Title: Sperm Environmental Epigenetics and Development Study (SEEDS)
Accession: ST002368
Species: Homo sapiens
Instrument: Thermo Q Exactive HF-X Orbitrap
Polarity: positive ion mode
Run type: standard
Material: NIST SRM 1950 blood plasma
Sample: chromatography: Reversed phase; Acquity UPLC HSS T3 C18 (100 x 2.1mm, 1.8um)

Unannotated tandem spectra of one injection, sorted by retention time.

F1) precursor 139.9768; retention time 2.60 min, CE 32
74.0964, 999; 96.0785, 180; 114.0890, 178; 130.9819, 35; 116.9671, 31
94.0647, 27; 96.9626, 27; 112.0389, 25; 112.9665, 23

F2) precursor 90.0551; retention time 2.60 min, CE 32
72.0809, 999; 72.9372, 388; 71.9294, 83; 70.0652, 40; 71.9521, 30
90.0550, 30

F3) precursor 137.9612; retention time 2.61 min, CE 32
121.0281, 999; 110.0600, 915; 95.0860, 483; 96.0443, 463

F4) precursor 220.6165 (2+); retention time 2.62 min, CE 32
90.9765, 999; 161.0134, 599; 84.9604, 566; 213.1003, 504; 190.9693, 481
148.9910, 459; 202.9732, 404; 104.1077, 396; 172.9595, 329; 239.0988, 319
208.9807, 310; 207.9818, 277; 163.0076, 249; 202.8962, 239

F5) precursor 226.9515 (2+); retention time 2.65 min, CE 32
228.9990, 999; 210.9903, 186; 90.9767, 170; 192.9803, 90; 247.0119, 81
231.0007, 72; 183.9115, 67; 132.9041, 41; 212.9640, 41; 209.0238, 38
158.9643, 33; 136.9045, 30; 160.8982, 25

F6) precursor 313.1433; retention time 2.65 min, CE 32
299.0614, 999; 91.0545, 278; 281.0520, 187; 283.0296, 133; 149.0236, 102
297.0482, 66; 265.0265, 45; 298.9999, 23

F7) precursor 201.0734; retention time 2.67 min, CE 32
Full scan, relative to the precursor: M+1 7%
201.0738, 999; 159.0134, 323; 186.9666, 135; 173.0488, 103; 144.9975, 94
183.9128, 93; 84.9593, 71; 187.0199, 66; 184.9107, 60; 158.9823, 58
172.9522, 58; 154.9438, 57; 182.9028, 50; 170.9716, 49

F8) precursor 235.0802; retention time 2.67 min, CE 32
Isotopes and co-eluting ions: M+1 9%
83.0220, 999; 189.0449, 959; 175.0485, 933; 207.0562, 610; 102.0549, 529
220.9824, 521; 202.9701, 448; 204.9880, 446; 140.9081, 376; 84.9594, 342
216.9407, 321; 190.9700, 302; 172.9601, 272; 179.1114, 250

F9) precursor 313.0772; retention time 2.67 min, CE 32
299.0616, 999; 91.0546, 214; 281.0498, 214; 149.0224, 138; 283.0301, 130
297.0439, 34; 265.0197, 31; 78.8977, 28; 58.0366, 23

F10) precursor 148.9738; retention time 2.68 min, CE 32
121.0277, 999; 111.0234, 785; 84.9598, 761; 125.0029, 524; 106.9920, 480
105.9351, 357; 97.0077, 200; 139.0173, 196; 93.0126, 156; 121.0078, 149
123.9450, 145; 78.9970, 144; 55.9347, 123; 65.0388, 105

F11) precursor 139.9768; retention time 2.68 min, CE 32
74.0965, 999; 96.0784, 265; 114.0888, 160

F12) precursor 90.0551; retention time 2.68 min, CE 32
72.0809, 999; 72.9372, 336; 71.9294, 92; 70.0655, 37; 71.9517, 22

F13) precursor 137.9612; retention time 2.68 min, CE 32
121.0286, 999; 95.0846, 503; 110.0594, 412; 95.0500, 385; 121.1005, 375
120.0431, 336; 66.9703, 331

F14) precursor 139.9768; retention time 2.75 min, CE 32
74.0965, 999; 96.0783, 221; 114.0894, 195; 130.9806, 26; 125.0463, 25
81.0331, 24

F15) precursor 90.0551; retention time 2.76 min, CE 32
72.0809, 999; 72.9372, 336; 71.9296, 83; 70.0655, 45; 71.9520, 27
90.0549, 25

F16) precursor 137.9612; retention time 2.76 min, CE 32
121.0280, 999; 110.0595, 665; 96.0442, 518; 95.0845, 378

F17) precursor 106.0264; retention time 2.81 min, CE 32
55.9347, 999; 88.9526, 322; 73.9375, 119; 91.9400, 93; 73.9458, 87
88.0764, 86; 79.0541, 82; 57.9347, 78; 58.9431, 78; 97.0079, 75
92.9480, 73; 72.9376, 72; 75.9449, 63; 78.9974, 58

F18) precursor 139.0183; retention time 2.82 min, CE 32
95.0855, 999; 74.0961, 967; 83.0490, 949; 121.0285, 878; 121.1011, 675
93.0704, 642; 95.0494, 616; 69.0701, 429; 91.9390, 420; 97.0647, 368
92.9483, 364; 68.9972, 326; 81.0691, 280; 88.0863, 266

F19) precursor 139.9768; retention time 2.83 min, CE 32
74.0964, 999; 96.0783, 242; 114.0890, 166; 112.0392, 22; 80.9955, 21

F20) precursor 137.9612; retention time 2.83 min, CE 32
121.0290, 999; 110.0607, 625; 95.0853, 370; 121.1010, 301

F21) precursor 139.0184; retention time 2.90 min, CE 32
95.0853, 999; 93.0694, 627; 74.0962, 595; 121.0273, 541; 65.8849, 352
88.9505, 351

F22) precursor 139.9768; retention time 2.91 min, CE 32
74.0965, 999; 96.0784, 202; 114.0895, 170

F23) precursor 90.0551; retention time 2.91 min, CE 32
72.0809, 999; 72.9373, 289; 71.9295, 84; 70.0652, 36; 90.0551, 24
71.9519, 22

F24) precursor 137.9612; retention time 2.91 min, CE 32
121.0288, 999; 81.0693, 512; 110.0598, 460; 120.0437, 375; 95.0865, 356
96.0433, 343; 78.0799, 332

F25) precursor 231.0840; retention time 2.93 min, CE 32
231.0835, 999; 136.9046, 241; 183.9126, 229; 203.0227, 180; 185.0122, 169
84.9595, 119; 159.0329, 102; 201.9223, 94; 174.8998, 93; 217.9543, 85
164.8987, 82; 192.9098, 81; 141.0231, 80; 56.9651, 64

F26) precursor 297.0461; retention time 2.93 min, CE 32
281.0510, 999; 283.0304, 817; 265.0202, 392; 266.9968, 322; 73.0469, 253
297.0445, 244; 225.0424, 156; 248.9898, 81; 91.0577, 68; 207.0333, 27
285.0506, 22

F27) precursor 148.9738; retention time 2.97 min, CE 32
84.9598, 999; 121.0268, 857; 111.0236, 769; 106.9924, 626; 125.0022, 311
105.9343, 289; 93.0125, 229; 121.0075, 205; 78.9969, 165; 139.0186, 153
55.9347, 146; 102.9687, 121; 72.9373, 98; 97.0073, 93

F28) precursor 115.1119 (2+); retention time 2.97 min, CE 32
70.0654, 999; 87.0444, 384; 69.0703, 357; 88.0757, 346; 59.0496, 232
55.0184, 219; 84.0447, 193; 74.0965, 188; 87.0558, 188; 72.0809, 170
56.0502, 154; 87.0922, 142; 73.0655, 117; 97.0290, 106

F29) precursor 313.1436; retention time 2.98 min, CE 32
299.0618, 999; 281.0516, 208; 91.0547, 200; 283.0290, 118; 149.0235, 88
297.0429, 54; 300.0621, 42; 299.1418, 32; 265.0211, 27

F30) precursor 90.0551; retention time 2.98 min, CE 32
72.0808, 999; 72.9372, 300; 71.9294, 98; 70.0651, 43; 71.9520, 26
